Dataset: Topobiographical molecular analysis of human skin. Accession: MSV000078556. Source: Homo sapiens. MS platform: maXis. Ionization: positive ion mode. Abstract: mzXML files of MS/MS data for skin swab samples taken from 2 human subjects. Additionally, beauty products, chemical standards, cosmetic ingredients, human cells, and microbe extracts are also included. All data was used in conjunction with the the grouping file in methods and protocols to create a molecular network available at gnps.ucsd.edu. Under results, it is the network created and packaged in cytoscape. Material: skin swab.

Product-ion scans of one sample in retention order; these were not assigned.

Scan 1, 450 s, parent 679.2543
<peaks>
365.1342 / 100.00
337.1033 / 52.93
366.1364 / 24.90
338.1077 / 17.57
367.1364 / 3.13
</peaks>

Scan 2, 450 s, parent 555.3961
<peaks>
555.3979 / 100.00
309.2779 / 63.13
310.2816 / 26.22
546.8856 / 22.03
547.3844 / 20.46
549.8588 / 13.99
549.3557 / 11.89
337.1018 / 7.87
538.3895 / 6.82
547.8938 / 6.82
371.1009 / 6.12
553.3893 / 5.25
191.1860 / 5.07
99.0428 / 4.72
</peaks>

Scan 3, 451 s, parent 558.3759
<peaks>
309.2766 / 100.00
555.3985 / 67.19
555.8969 / 54.39
558.3745 / 45.90
547.3827 / 44.38
310.2771 / 42.26
556.3986 / 24.32
549.3581 / 24.01
546.8901 / 13.38
550.3701 / 12.46
311.2857 / 11.85
538.4080 / 11.85
177.1101 / 10.64
549.8615 / 10.64
</peaks>

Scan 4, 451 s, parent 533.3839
<peaks>
309.2785 / 100.00
533.3838 / 65.62
133.0836 / 27.29
524.8689 / 27.29
531.3577 / 19.63
310.2821 / 18.41
525.3732 / 17.48
217.1490 / 13.81
527.3447 / 13.20
457.3437 / 11.96
95.0849 / 10.13
452.4012 / 10.13
139.1089 / 7.98
236.1327 / 7.98
</peaks>

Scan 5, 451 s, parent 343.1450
<peaks>
163.0743 / 100.00
105.0325 / 49.46
164.0760 / 22.72
123.0818 / 6.58
163.1927 / 6.37
104.9763 / 5.31
341.2559 / 4.67
229.1944 / 4.46
273.1772 / 4.46
295.1722 / 4.24
223.0195 / 4.03
</peaks>

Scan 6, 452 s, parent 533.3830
<peaks>
533.3820 / 100.00
309.2778 / 88.23
524.8655 / 39.04
310.2813 / 29.64
525.3704 / 29.27
527.3504 / 28.17
525.8669 / 17.13
133.0846 / 16.03
526.3751 / 13.26
527.8520 / 11.79
531.3470 / 9.58
353.2273 / 7.92
321.2319 / 7.00
452.3944 / 6.81
</peaks>

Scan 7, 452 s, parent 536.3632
<peaks>
309.2777 / 100.00
533.3887 / 92.70
536.3618 / 81.55
525.3710 / 58.81
533.8882 / 48.49
524.8669 / 47.21
310.2829 / 40.77
534.3839 / 34.75
527.8457 / 30.91
527.3501 / 21.03
525.8750 / 17.17
528.8619 / 17.17
528.3532 / 16.74
133.0836 / 16.30
</peaks>

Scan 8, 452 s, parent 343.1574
<peaks>
163.0747 / 100.00
105.0327 / 63.53
164.0788 / 15.08
147.1041 / 5.53
151.1121 / 5.53
128.0114 / 5.34
235.2414 / 4.58
291.1860 / 4.39
327.2066 / 4.20
246.1505 / 4.01
270.9767 / 3.82
341.3017 / 3.82
94.8872 / 3.63
261.1897 / 3.63
</peaks>

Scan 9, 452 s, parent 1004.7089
<peaks>
1004.7089 / 100.00
309.2769 / 89.45
310.2815 / 29.91
987.7115 / 12.90
545.3732 / 11.73
902.3550 / 8.80
99.0452 / 7.62
298.8006 / 7.04
133.0882 / 6.74
196.1244 / 6.74
254.1148 / 6.74
329.1912 / 6.74
360.1851 / 6.74
573.4341 / 6.74
</peaks>

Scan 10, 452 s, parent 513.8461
<peaks>
309.2766 / 100.00
513.8484 / 70.46
511.3720 / 35.23
502.8593 / 29.54
503.3578 / 25.20
505.8374 / 24.39
511.8726 / 24.12
505.3325 / 22.50
310.2815 / 16.26
506.3340 / 11.11
506.8460 / 11.11
177.0850 / 10.84
466.3793 / 9.22
510.7924 / 9.22
</peaks>

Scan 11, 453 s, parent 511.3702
<peaks>
309.2756 / 100.00
511.3704 / 63.43
502.8579 / 63.18
505.3309 / 27.81
505.8326 / 27.81
310.2827 / 26.83
503.3609 / 22.44
503.8673 / 12.68
494.3494 / 10.73
311.2845 / 9.03
370.7394 / 7.56
265.2573 / 7.32
319.8438 / 7.07
364.2413 / 7.07
</peaks>

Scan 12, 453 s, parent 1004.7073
<peaks>
1004.7051 / 100.00
309.2777 / 78.37
310.2818 / 19.19
987.6783 / 9.50
365.1365 / 9.09
311.2840 / 6.67
986.6411 / 6.46
857.8748 / 6.06
379.1471 / 5.45
135.1188 / 4.85
262.1835 / 4.85
284.1588 / 4.44
367.7062 / 4.44
441.3562 / 4.44
</peaks>

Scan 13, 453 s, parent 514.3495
<peaks>
309.2771 / 100.00
514.3544 / 54.64
310.2800 / 50.39
505.3357 / 43.46
511.3727 / 42.31
505.8422 / 35.01
503.3660 / 31.93
511.8686 / 26.15
502.8605 / 21.92
481.3495 / 18.85
109.1023 / 18.08
265.2491 / 15.00
503.8607 / 14.23
512.3663 / 13.84
</peaks>

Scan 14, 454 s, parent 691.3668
<peaks>
691.3665 / 100.00
571.4146 / 18.64
689.4761 / 10.74
193.0517 / 9.89
365.1313 / 9.61
363.2934 / 8.47
381.1081 / 8.47
249.1510 / 7.91
239.0932 / 7.63
297.7500 / 7.63
196.1301 / 7.34
301.1698 / 7.06
109.0981 / 6.78
133.0859 / 6.78
</peaks>

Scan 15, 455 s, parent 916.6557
<peaks>
916.6567 / 100.00
309.2768 / 46.66
310.2832 / 9.84
899.6341 / 6.45
789.9943 / 6.01
677.9716 / 4.50
900.6423 / 3.73
247.9333 / 3.45
321.9242 / 3.00
657.9655 / 2.45
678.9720 / 2.45
901.6396 / 2.39
330.9576 / 2.34
133.0831 / 2.06
</peaks>

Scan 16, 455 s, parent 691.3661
<peaks>
691.3693 / 100.00
571.4188 / 28.78
572.4160 / 21.52
283.1164 / 12.73
337.1007 / 11.52
353.0693 / 11.52
573.4246 / 10.30
252.1664 / 10.00
122.0825 / 9.39
590.4219 / 9.39
687.4191 / 9.39
587.4116 / 8.79
527.4070 / 7.88
681.4817 / 7.88
</peaks>

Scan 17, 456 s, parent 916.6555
<peaks>
309.2774 / 100.00
916.6584 / 71.78
310.2771 / 32.32
789.9978 / 18.03
677.9734 / 15.99
342.9260 / 14.28
899.6233 / 14.28
454.9373 / 13.61
121.0998 / 13.27
321.9253 / 12.59
543.9628 / 11.22
453.9461 / 10.88
565.9639 / 10.88
545.9478 / 10.55
</peaks>

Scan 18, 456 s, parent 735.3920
<peaks>
735.3921 / 100.00
615.4492 / 27.98
240.0903 / 9.64
396.2888 / 8.04
495.1384 / 8.04
167.0298 / 7.71
281.1706 / 7.71
393.8545 / 7.71
195.1235 / 7.40
378.3037 / 7.40
634.4825 / 7.40
717.3004 / 7.40
129.0505 / 7.07
151.1097 / 7.07
</peaks>

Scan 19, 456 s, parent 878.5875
<peaks>
878.5891 / 100.00
874.6328 / 27.03
875.6177 / 20.52
595.3310 / 16.94
876.6241 / 13.68
337.1063 / 12.71
309.2773 / 11.73
596.3256 / 10.42
165.0827 / 8.14
173.1330 / 8.14
335.2138 / 7.82
340.1972 / 7.82
135.0033 / 7.49
239.1178 / 7.49
</peaks>

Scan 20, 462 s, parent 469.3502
<peaks>
449.5236 / 100.00
239.2201 / 76.00
450.5246 / 66.67
453.4782 / 62.63
451.5244 / 58.64
177.1616 / 52.00
261.1937 / 43.97
452.4767 / 43.97
175.0690 / 41.32
261.2595 / 34.66
96.1105 / 33.33
133.1270 / 33.33
169.1632 / 33.33
174.1599 / 30.66
</peaks>

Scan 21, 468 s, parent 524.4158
<peaks>
524.4116 / 100.00
283.1783 / 45.93
479.3852 / 31.66
521.1996 / 30.43
521.3401 / 26.71
309.1367 / 16.14
184.2135 / 15.53
397.2035 / 15.53
95.0810 / 14.90
99.0433 / 14.90
294.1622 / 14.28
305.0499 / 14.28
449.3972 / 14.28
227.1224 / 13.04
</peaks>

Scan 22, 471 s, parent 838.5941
<peaks>
838.5954 / 100.00
523.3576 / 66.68
834.6383 / 22.52
524.3606 / 15.59
817.6764 / 13.86
835.4985 / 13.42
699.2577 / 11.69
835.5815 / 11.69
521.3483 / 11.26
707.2822 / 10.83
836.5711 / 10.40
801.1377 / 9.96
165.1005 / 9.53
175.1347 / 9.10
</peaks>

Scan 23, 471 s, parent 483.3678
<peaks>
483.3678 / 100.00
481.3679 / 12.18
227.1274 / 9.37
171.0992 / 7.09
435.3672 / 6.29
189.1132 / 6.16
125.0934 / 5.89
141.1123 / 5.76
436.3690 / 4.68
240.2351 / 4.15
403.7204 / 4.02
451.3455 / 4.02
239.2352 / 3.75
445.0959 / 3.75
</peaks>

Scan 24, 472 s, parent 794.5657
<peaks>
794.5675 / 100.00
790.6235 / 20.43
791.6152 / 16.55
365.1298 / 12.32
151.1219 / 9.51
272.1727 / 9.51
622.4579 / 9.15
239.1639 / 8.10
183.1025 / 7.75
309.1297 / 7.75
455.3467 / 7.75
481.3692 / 7.75
207.1935 / 7.39
484.3591 / 7.39
</peaks>

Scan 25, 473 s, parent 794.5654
<peaks>
794.5679 / 100.00
365.1405 / 19.76
195.1178 / 16.77
338.0954 / 16.77
790.6147 / 16.77
587.4923 / 15.57
115.0774 / 14.37
285.2053 / 14.37
281.2104 / 13.77
485.2602 / 13.77
233.0844 / 13.17
481.3575 / 13.17
584.4844 / 13.17
366.1405 / 12.57
</peaks>

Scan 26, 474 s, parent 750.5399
<peaks>
750.5397 / 100.00
337.1082 / 34.08
747.4496 / 34.08
747.5874 / 21.49
225.0237 / 20.74
365.1329 / 20.74
705.5010 / 19.26
443.8422 / 18.51
703.1161 / 18.51
746.6240 / 18.51
530.1176 / 17.77
304.2861 / 17.04
433.3499 / 17.04
557.3187 / 17.04
</peaks>

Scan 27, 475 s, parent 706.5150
<peaks>
365.1350 / 100.00
706.5153 / 44.68
366.1365 / 21.36
704.5656 / 3.50
703.5605 / 3.19
</peaks>

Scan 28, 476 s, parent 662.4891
<peaks>
662.4897 / 100.00
658.5295 / 9.41
659.5440 / 9.00
365.1376 / 7.16
217.1752 / 6.75
642.5160 / 6.55
131.0819 / 5.32
241.7935 / 4.91
319.1648 / 4.91
134.0889 / 4.70
214.1534 / 4.70
443.2267 / 4.70
528.4664 / 4.70
143.1070 / 4.50
</peaks>

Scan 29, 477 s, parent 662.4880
<peaks>
662.4875 / 100.00
509.4226 / 16.66
291.2130 / 13.44
135.0032 / 12.90
193.0847 / 12.90
261.1028 / 12.90
307.9699 / 12.90
658.5380 / 12.37
245.1407 / 11.83
399.3258 / 11.83
411.2287 / 11.83
227.2061 / 11.29
319.2075 / 11.29
424.3336 / 11.29
</peaks>

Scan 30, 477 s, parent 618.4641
<peaks>
618.4623 / 100.00
615.5248 / 8.12
337.0955 / 4.69
330.2018 / 4.37
616.9389 / 4.22
133.1041 / 3.59
223.1398 / 3.59
548.3577 / 3.59
615.4041 / 3.59
209.1554 / 3.44
156.0767 / 3.28
215.0883 / 3.28
378.1951 / 3.28
597.4745 / 3.28
</peaks>

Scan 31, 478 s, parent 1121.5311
<peaks>
1121.5294 / 100.00
177.0896 / 18.71
545.2314 / 17.52
799.3852 / 14.84
599.2852 / 14.58
745.3415 / 10.30
746.3353 / 8.69
1118.5968 / 7.75
377.1998 / 6.95
111.0439 / 6.68
800.3934 / 6.41
345.1343 / 4.95
1116.5529 / 4.68
600.2769 / 4.28
</peaks>

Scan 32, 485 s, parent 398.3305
<peaks>
398.3311 / 100.00
396.3601 / 42.87
201.1655 / 37.15
262.1192 / 35.70
394.1190 / 32.86
395.3554 / 32.86
285.2156 / 31.44
238.8566 / 29.99
313.2084 / 29.99
184.1488 / 28.57
103.0723 / 27.15
135.0010 / 27.15
337.1049 / 25.71
379.3406 / 22.85
</peaks>

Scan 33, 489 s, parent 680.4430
<peaks>
365.1352 / 100.00
337.1027 / 49.02
366.1385 / 24.17
338.1033 / 11.68
367.1429 / 7.56
339.1181 / 4.35
</peaks>

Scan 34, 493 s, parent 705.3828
<peaks>
365.1346 / 100.00
705.3831 / 32.71
366.1379 / 21.34
585.4318 / 10.39
163.0747 / 5.36
338.1028 / 3.50
367.1387 / 3.28
343.1496 / 3.17
586.4236 / 3.17
</peaks>

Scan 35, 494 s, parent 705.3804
<peaks>
365.1361 / 100.00
705.3809 / 44.34
366.1386 / 24.37
585.4361 / 13.65
163.0763 / 5.85
586.4407 / 4.87
105.0334 / 3.61
343.1475 / 3.51
367.1327 / 3.51
587.4357 / 3.02
</peaks>

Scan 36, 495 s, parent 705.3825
<peaks>
365.1352 / 100.00
705.3780 / 26.76
366.1397 / 18.10
585.4352 / 9.05
701.5189 / 5.73
586.4327 / 5.53
163.0720 / 4.93
604.4502 / 4.33
367.1413 / 4.13
343.1430 / 3.72
703.7019 / 3.02
</peaks>

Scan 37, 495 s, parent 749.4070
<peaks>
749.4096 / 100.00
630.4607 / 24.43
629.4604 / 23.78
173.1538 / 18.57
715.4401 / 14.66
365.1363 / 13.35
648.4756 / 12.71
231.1922 / 11.40
366.1420 / 11.08
747.4656 / 10.10
227.1313 / 9.77
649.4767 / 9.77
670.5281 / 9.45
137.1322 / 9.12
</peaks>

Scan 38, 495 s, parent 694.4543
<peaks>
694.4551 / 100.00
692.5193 / 13.56
398.2323 / 11.15
191.1833 / 9.34
228.1311 / 9.04
691.5134 / 8.74
95.0840 / 8.44
691.4441 / 8.44
125.0951 / 8.14
299.7292 / 7.83
197.1225 / 7.53
367.1726 / 7.53
239.8407 / 7.23
331.2288 / 7.23
</peaks>

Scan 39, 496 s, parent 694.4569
<peaks>
694.4549 / 100.00
484.3762 / 17.55
691.4875 / 16.48
183.1086 / 14.35
510.3700 / 14.35
193.0681 / 13.83
353.0794 / 13.83
366.1358 / 13.83
415.2298 / 13.83
692.4400 / 13.83
122.0824 / 13.30
677.3251 / 12.76
227.1192 / 12.23
320.7296 / 12.23
</peaks>

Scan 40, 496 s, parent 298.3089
<peaks>
298.3105 / 100.00
257.2411 / 11.63
193.1565 / 7.48
157.1266 / 6.09
163.1062 / 6.09
175.1425 / 6.09
239.2375 / 6.09
261.1671 / 5.82
107.0848 / 5.26
174.8926 / 5.26
180.0199 / 5.26
265.1372 / 5.26
</peaks>

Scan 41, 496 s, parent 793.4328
<peaks>
793.4362 / 100.00
673.4815 / 27.32
122.0799 / 21.85
674.4911 / 19.75
693.5007 / 19.75
309.2937 / 16.81
692.5086 / 14.28
691.5122 / 13.87
177.1187 / 11.77
107.0827 / 10.93
106.0422 / 10.50
313.0885 / 10.50
313.2468 / 9.66
372.1838 / 9.66
</peaks>

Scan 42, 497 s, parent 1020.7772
<peaks>
1020.7761 / 100.00
347.2808 / 15.04
291.2233 / 12.24
244.1210 / 10.84
115.1137 / 9.44
174.1561 / 8.74
289.1709 / 8.39
346.0600 / 8.04
360.0266 / 8.04
241.0739 / 7.69
333.1675 / 7.69
459.2367 / 7.69
271.1601 / 7.34
283.2011 / 7.34
</peaks>

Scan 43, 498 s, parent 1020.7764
<peaks>
1020.7778 / 100.00
231.1943 / 11.95
1003.7488 / 10.39
289.2385 / 8.83
1017.7047 / 7.53
115.1158 / 7.01
575.4307 / 6.75
293.2115 / 6.49
117.0888 / 6.23
235.1866 / 5.98
981.1094 / 5.98
109.1002 / 5.71
173.1492 / 5.71
463.3658 / 5.71
</peaks>

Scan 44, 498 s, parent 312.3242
<peaks>
312.3238 / 100.00
149.0590 / 23.01
107.9672 / 8.22
281.1938 / 7.67
198.1146 / 7.12
254.9363 / 6.85
105.0331 / 6.57
261.1607 / 6.03
124.1162 / 5.48
153.9999 / 5.48
169.1200 / 5.48
135.0033 / 5.21
</peaks>

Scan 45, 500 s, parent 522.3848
<peaks>
522.3835 / 100.00
510.8889 / 40.72
519.9079 / 40.36
513.3654 / 37.45
511.3939 / 34.55
231.1927 / 28.37
519.4031 / 27.64
243.1759 / 17.82
115.1139 / 14.18
233.1710 / 13.82
513.8630 / 13.09
173.1504 / 11.27
512.8911 / 10.91
327.7719 / 10.55
</peaks>

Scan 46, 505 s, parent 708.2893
<peaks>
365.1350 / 100.00
366.1347 / 28.64
367.1418 / 12.32
231.0943 / 3.40
479.2439 / 3.29
705.4859 / 3.17
</peaks>

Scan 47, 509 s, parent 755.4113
<peaks>
365.1344 / 100.00
366.1421 / 20.00
243.0969 / 13.84
214.1530 / 9.61
272.1792 / 9.61
467.2470 / 9.23
617.4825 / 9.23
269.7182 / 8.84
276.0864 / 8.84
306.9591 / 8.84
159.1342 / 8.46
356.7822 / 8.46
367.1535 / 8.07
369.1142 / 8.07
</peaks>

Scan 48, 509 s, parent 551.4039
<peaks>
548.9249 / 100.00
551.4045 / 88.43
548.4279 / 60.80
173.1517 / 57.84
542.3884 / 55.20
540.4146 / 52.98
549.4246 / 52.98
539.9081 / 41.42
540.9147 / 37.30
269.7184 / 26.86
243.1714 / 24.25
543.4064 / 23.51
115.1097 / 19.40
231.1934 / 17.91
</peaks>

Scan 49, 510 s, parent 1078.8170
<peaks>
1078.8188 / 100.00
1075.6155 / 12.60
231.1903 / 11.81
337.1275 / 10.63
389.2477 / 10.24
357.6653 / 9.84
151.1122 / 8.27
293.1367 / 8.27
310.0356 / 8.27
233.1756 / 7.48
420.8355 / 7.48
491.4380 / 7.48
691.4883 / 7.48
1061.7998 / 6.30
</peaks>

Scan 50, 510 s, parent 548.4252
<peaks>
548.4244 / 100.00
539.9098 / 59.62
540.4133 / 48.63
173.1521 / 22.18
269.7194 / 20.92
540.9151 / 18.52
542.3914 / 15.06
117.0896 / 12.98
327.7580 / 10.57
542.8878 / 10.57
289.2416 / 9.10
231.1940 / 8.68
214.1556 / 8.26
115.1119 / 7.22
</peaks>

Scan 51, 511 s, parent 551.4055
<peaks>
551.4045 / 100.00
548.9246 / 62.52
540.4135 / 60.48
540.9153 / 38.04
548.4259 / 35.78
539.9144 / 30.85
549.4279 / 30.85
115.1095 / 29.83
542.3873 / 21.59
233.1732 / 18.93
542.8864 / 17.48
173.1520 / 16.67
295.2249 / 14.81
174.1554 / 13.78
</peaks>

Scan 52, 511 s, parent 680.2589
<peaks>
365.1349 / 100.00
337.1021 / 63.92
366.1411 / 15.87
338.1075 / 6.82
339.1052 / 6.70
175.1348 / 3.46
301.2251 / 3.35
295.2579 / 3.13
184.9023 / 3.02
</peaks>

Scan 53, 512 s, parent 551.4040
<peaks>
551.4050 / 100.00
548.9277 / 55.61
548.4238 / 47.55
540.4153 / 45.10
539.9095 / 42.83
542.3845 / 35.97
549.4265 / 32.46
173.1521 / 29.30
540.9174 / 29.30
542.8886 / 25.44
115.1093 / 17.90
231.1949 / 17.90
543.3871 / 15.79
214.1515 / 13.86
</peaks>

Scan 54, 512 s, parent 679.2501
<peaks>
365.1357 / 100.00
337.1042 / 37.62
366.1379 / 25.51
338.1071 / 13.70
367.1443 / 6.74
676.6072 / 5.48
339.1120 / 3.37
</peaks>

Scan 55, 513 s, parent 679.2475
<peaks>
365.1346 / 100.00
337.1028 / 67.53
366.1378 / 26.44
338.1058 / 15.91
</peaks>

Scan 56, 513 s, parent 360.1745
<peaks>
163.0745 / 100.00
105.0330 / 31.67
164.0770 / 19.15
</peaks>

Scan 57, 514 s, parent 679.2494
<peaks>
365.1350 / 100.00
337.1031 / 63.82
366.1375 / 24.43
338.1080 / 11.54
367.1355 / 7.07
283.2619 / 3.57
</peaks>

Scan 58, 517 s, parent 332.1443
<peaks>
149.0588 / 100.00
105.0334 / 29.10
150.0614 / 12.85
80.9165 / 4.46
259.9378 / 3.57
326.9079 / 3.57
107.9609 / 3.39
121.0587 / 3.39
168.8666 / 3.39
209.1229 / 3.39
218.0873 / 3.39
</peaks>

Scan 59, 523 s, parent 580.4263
<peaks>
580.4238 / 100.00
577.9487 / 70.46
577.4453 / 56.53
578.4489 / 44.60
568.9301 / 31.62
569.4316 / 27.59
571.4100 / 25.06
173.1517 / 20.52
571.9086 / 18.50
569.9374 / 16.19
115.1091 / 14.25
231.1952 / 10.81
572.4115 / 8.13
269.7170 / 6.56
</peaks>

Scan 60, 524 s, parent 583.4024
<peaks>
579.9219 / 100.00
580.4243 / 95.35
583.4042 / 89.55
580.9254 / 63.92
581.4237 / 29.24
572.4092 / 26.36
571.4160 / 20.22
231.1936 / 17.69
330.2392 / 16.60
571.9139 / 15.89
293.2131 / 15.17
214.1572 / 14.80
173.1521 / 14.08
272.1889 / 13.72
</peaks>

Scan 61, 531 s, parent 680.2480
<peaks>
365.1352 / 100.00
337.1036 / 49.95
366.1367 / 16.86
338.1059 / 10.93
367.1396 / 5.35
663.4553 / 4.83
</peaks>

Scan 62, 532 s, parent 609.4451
<peaks>
609.4499 / 100.00
606.4702 / 80.42
606.9701 / 74.20
423.3609 / 65.54
424.3635 / 35.41
607.4686 / 34.46
597.9554 / 29.49
173.1539 / 27.02
598.4535 / 26.40
601.4389 / 18.01
269.7158 / 17.70
600.4355 / 15.22
600.9276 / 14.59
231.1927 / 14.28
</peaks>

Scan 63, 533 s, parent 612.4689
<peaks>
423.3586 / 100.00
243.1750 / 92.46
173.1543 / 77.42
424.3641 / 77.42
214.1516 / 74.18
609.9627 / 67.75
115.1079 / 61.27
609.4445 / 60.20
608.9421 / 57.01
272.7010 / 52.71
272.1956 / 51.60
244.1789 / 49.47
388.2764 / 47.29
330.7434 / 46.23
</peaks>

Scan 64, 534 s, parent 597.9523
<peaks>
597.9531 / 100.00
173.1529 / 54.15
231.1948 / 34.30
233.1738 / 29.81
298.7342 / 29.17
269.7179 / 28.20
115.1116 / 22.12
289.2332 / 19.23
251.1817 / 18.27
175.1313 / 17.94
117.0890 / 16.99
317.1727 / 16.99
241.2026 / 16.35
405.3163 / 16.35
</peaks>

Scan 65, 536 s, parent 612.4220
<peaks>
609.4474 / 100.00
608.9443 / 69.47
609.9482 / 63.43
612.4241 / 33.57
610.4485 / 26.42
173.1515 / 12.94
600.9295 / 12.04
600.4285 / 11.71
115.1111 / 8.69
301.7196 / 7.69
267.1553 / 5.69
214.1584 / 5.13
272.1992 / 4.79
231.1970 / 4.57
</peaks>

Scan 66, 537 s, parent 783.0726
<peaks>
781.0898 / 100.00
783.0709 / 98.14
780.5913 / 69.87
365.1349 / 26.17
173.1560 / 24.54
337.1028 / 16.13
115.1097 / 15.89
117.0898 / 10.52
371.2311 / 9.34
338.1063 / 8.88
407.3715 / 8.64
772.0704 / 8.64
347.2851 / 7.95
366.1419 / 7.48
</peaks>

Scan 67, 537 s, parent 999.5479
<peaks>
337.1057 / 100.00
338.1101 / 29.96
685.4323 / 23.97
686.4282 / 10.49
365.1348 / 9.36
519.4061 / 9.36
115.0732 / 8.61
122.0847 / 8.61
147.1137 / 8.61
751.8264 / 8.24
985.5355 / 8.24
233.1087 / 7.49
346.7888 / 7.49
487.3475 / 7.49
</peaks>

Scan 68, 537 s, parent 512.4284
<peaks>
211.1312 / 100.00
212.1320 / 18.05
175.1109 / 15.37
99.0436 / 12.68
193.1182 / 12.68
337.1081 / 10.00
151.1128 / 7.81
176.1147 / 7.56
510.3905 / 7.32
195.1307 / 7.07
365.1331 / 7.07
177.0914 / 6.83
213.1349 / 6.83
154.9685 / 6.34
</peaks>

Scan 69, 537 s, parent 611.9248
<peaks>
608.9441 / 100.00
609.4454 / 90.43
611.9224 / 61.90
609.9468 / 48.89
600.4268 / 12.25
600.9352 / 8.79
173.1524 / 8.06
608.4675 / 7.74
272.1915 / 7.65
365.1333 / 7.23
601.4376 / 7.02
214.1532 / 6.18
295.2258 / 5.97
301.2201 / 5.13
</peaks>

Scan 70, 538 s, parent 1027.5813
<peaks>
365.1342 / 100.00
366.1383 / 35.99
685.4294 / 11.39
664.4781 / 7.97
311.1952 / 6.15
276.9194 / 5.92
686.4357 / 5.69
268.9677 / 5.47
687.4211 / 5.24
337.1017 / 5.01
666.4619 / 5.01
364.9434 / 4.78
628.4288 / 4.78
263.8729 / 4.56
</peaks>

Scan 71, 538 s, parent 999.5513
<peaks>
337.1036 / 100.00
338.1048 / 22.00
685.4470 / 6.12
328.7511 / 5.90
97.0647 / 5.22
209.1152 / 5.22
337.2039 / 4.99
578.3577 / 4.99
589.0015 / 4.99
616.8106 / 4.99
129.9871 / 4.76
325.9454 / 4.76
335.8800 / 4.76
336.8791 / 4.76
</peaks>

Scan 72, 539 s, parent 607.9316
<peaks>
597.9519 / 100.00
598.4533 / 89.80
599.4673 / 61.38
607.9343 / 55.70
173.1548 / 48.87
115.1102 / 47.16
117.0898 / 46.61
600.9297 / 46.03
598.9537 / 44.32
600.4327 / 44.32
605.4604 / 36.36
605.9506 / 34.66
298.7376 / 31.82
366.1402 / 31.82
</peaks>

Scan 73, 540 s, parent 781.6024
<peaks>
781.5976 / 100.00
365.1336 / 39.48
117.0908 / 22.57
366.1342 / 20.00
369.2554 / 19.48
291.2111 / 18.97
173.1524 / 17.94
779.5867 / 17.94
347.2740 / 17.44
778.5312 / 16.41
280.2344 / 14.36
115.1123 / 13.33
233.1711 / 12.82
381.0966 / 12.82
</peaks>

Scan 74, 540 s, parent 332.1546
<peaks>
149.0583 / 100.00
105.0330 / 25.51
150.0618 / 12.76
151.0681 / 5.28
189.1106 / 4.92
144.0886 / 4.37
241.2868 / 4.37
123.1193 / 4.19
217.1547 / 4.19
270.2800 / 4.19
106.0369 / 4.01
193.0819 / 4.01
277.1875 / 3.82
332.1592 / 3.82
</peaks>

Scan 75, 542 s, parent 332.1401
<peaks>
149.0587 / 100.00
105.0334 / 17.49
150.0620 / 11.13
295.1855 / 3.81
119.0851 / 3.66
271.2485 / 3.50
135.0033 / 3.34
137.0019 / 3.02
145.9129 / 3.02
271.1078 / 3.02
277.1843 / 3.02
</peaks>

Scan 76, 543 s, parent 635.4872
<peaks>
635.4844 / 100.00
173.1511 / 16.53
115.1101 / 14.65
626.9768 / 13.60
627.9774 / 10.04
337.1020 / 9.83
175.1317 / 9.00
284.2659 / 9.00
629.9557 / 9.00
366.1445 / 8.79
627.4689 / 8.37
231.1960 / 7.95
291.2157 / 7.74
629.4691 / 7.11
</peaks>

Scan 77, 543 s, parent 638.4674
<peaks>
638.4689 / 100.00
635.9900 / 95.69
635.4892 / 93.23
636.4875 / 65.70
626.9759 / 38.64
627.9728 / 19.81
231.1934 / 18.37
227.1252 / 16.43
627.4839 / 16.43
325.1959 / 15.95
299.1064 / 15.46
633.7028 / 14.49
395.3075 / 13.53
233.1734 / 13.05
</peaks>

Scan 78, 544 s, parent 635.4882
<peaks>
635.4883 / 100.00
627.4750 / 14.05
626.9748 / 10.95
337.1041 / 9.18
115.1118 / 7.98
173.1533 / 7.03
269.7212 / 6.77
627.9756 / 5.32
629.9535 / 5.25
117.0886 / 4.68
629.4555 / 4.68
231.1947 / 3.04
283.2708 / 2.40
214.1504 / 2.28
</peaks>

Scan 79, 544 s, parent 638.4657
<peaks>
635.4837 / 100.00
638.4669 / 91.08
635.9884 / 79.99
636.4888 / 62.87
627.4739 / 29.54
626.9730 / 23.63
173.1504 / 18.67
117.0886 / 16.38
627.9819 / 14.29
629.4504 / 12.38
231.1939 / 12.00
115.1115 / 11.43
325.2027 / 9.52
299.2403 / 8.76
</peaks>

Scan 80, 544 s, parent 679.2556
<peaks>
365.1339 / 100.00
337.1030 / 47.41
366.1380 / 25.90
338.1071 / 11.68
367.1415 / 3.63
</peaks>

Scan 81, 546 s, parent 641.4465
<peaks>
638.4675 / 100.00
637.9655 / 91.26
638.9688 / 48.10
641.4434 / 25.00
639.4670 / 17.87
629.9557 / 6.91
173.1522 / 6.54
630.4563 / 6.25
115.1088 / 5.81
629.4541 / 5.59
117.0890 / 3.53
243.1763 / 3.38
214.1537 / 3.23
638.0381 / 3.16
</peaks>

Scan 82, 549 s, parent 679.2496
<peaks>
365.1350 / 100.00
337.1039 / 51.66
366.1378 / 33.28
338.1064 / 14.93
367.1402 / 3.78
283.2655 / 3.22
</peaks>

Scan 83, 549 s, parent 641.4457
<peaks>
637.9667 / 100.00
638.4670 / 84.91
638.9684 / 50.63
641.4470 / 23.07
639.4677 / 13.98
630.4518 / 7.28
173.1527 / 6.40
243.1746 / 4.52
629.4487 / 4.52
629.9545 / 4.52
115.1130 / 3.93
365.1312 / 3.70
272.6986 / 3.46
337.1094 / 3.05
</peaks>

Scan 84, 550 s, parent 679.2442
<peaks>
365.1350 / 100.00
337.1040 / 43.82
366.1390 / 22.18
338.1076 / 7.97
</peaks>

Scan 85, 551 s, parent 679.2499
<peaks>
365.1351 / 100.00
337.1028 / 54.30
366.1375 / 21.58
338.1052 / 12.56
367.1400 / 3.16
</peaks>

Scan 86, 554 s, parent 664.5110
<peaks>
664.5094 / 100.00
365.1343 / 23.73
661.4479 / 14.56
141.1138 / 11.71
661.5294 / 11.40
321.1035 / 9.81
394.7938 / 8.54
362.2896 / 8.23
173.0832 / 7.91
190.1263 / 7.59
655.9993 / 7.59
662.8372 / 7.59
243.0954 / 7.28
313.3102 / 7.28
</peaks>

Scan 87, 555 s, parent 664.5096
<peaks>
664.5093 / 100.00
173.1530 / 12.71
656.4921 / 10.44
117.0899 / 10.25
656.0027 / 10.06
365.1370 / 8.16
385.8036 / 7.21
661.5216 / 7.02
662.4197 / 7.02
353.0786 / 6.64
159.1393 / 6.45
366.1385 / 6.26
337.1086 / 5.69
662.4684 / 5.69
</peaks>

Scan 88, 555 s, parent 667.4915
<peaks>
664.5065 / 100.00
665.0140 / 85.60
667.4881 / 84.96
665.5070 / 36.50
656.9943 / 23.01
173.1543 / 21.78
365.1349 / 21.47
656.0042 / 17.48
656.4967 / 14.42
233.1732 / 14.11
175.1321 / 12.27
231.1884 / 11.04
665.3540 / 10.43
521.4019 / 9.81
</peaks>

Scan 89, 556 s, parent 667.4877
<peaks>
665.0092 / 100.00
664.5101 / 72.02
667.4885 / 62.79
665.5134 / 36.33
655.9927 / 14.56
173.1530 / 11.99
115.1123 / 7.64
656.4982 / 7.37
365.1351 / 6.84
233.1742 / 6.30
231.1909 / 5.42
269.7166 / 4.79
658.4756 / 4.79
201.1399 / 4.26
</peaks>

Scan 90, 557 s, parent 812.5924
<peaks>
812.5903 / 100.00
809.6139 / 75.56
810.1097 / 68.48
365.1356 / 53.80
233.1747 / 45.09
810.6133 / 44.00
234.1778 / 31.52
366.1374 / 28.26
175.1290 / 23.90
808.6656 / 19.02
283.2650 / 17.92
161.1015 / 15.21
359.0238 / 15.21
673.0479 / 15.21
</peaks>

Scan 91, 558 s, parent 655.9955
<peaks>
655.9976 / 100.00
338.1081 / 88.04
337.1035 / 71.24
173.1526 / 70.36
115.1105 / 48.24
231.1968 / 35.84
339.1049 / 34.08
243.1736 / 33.62
298.7405 / 33.62
269.7178 / 30.98
233.1752 / 28.32
272.1958 / 24.78
289.2360 / 23.45
365.1325 / 23.45
</peaks>
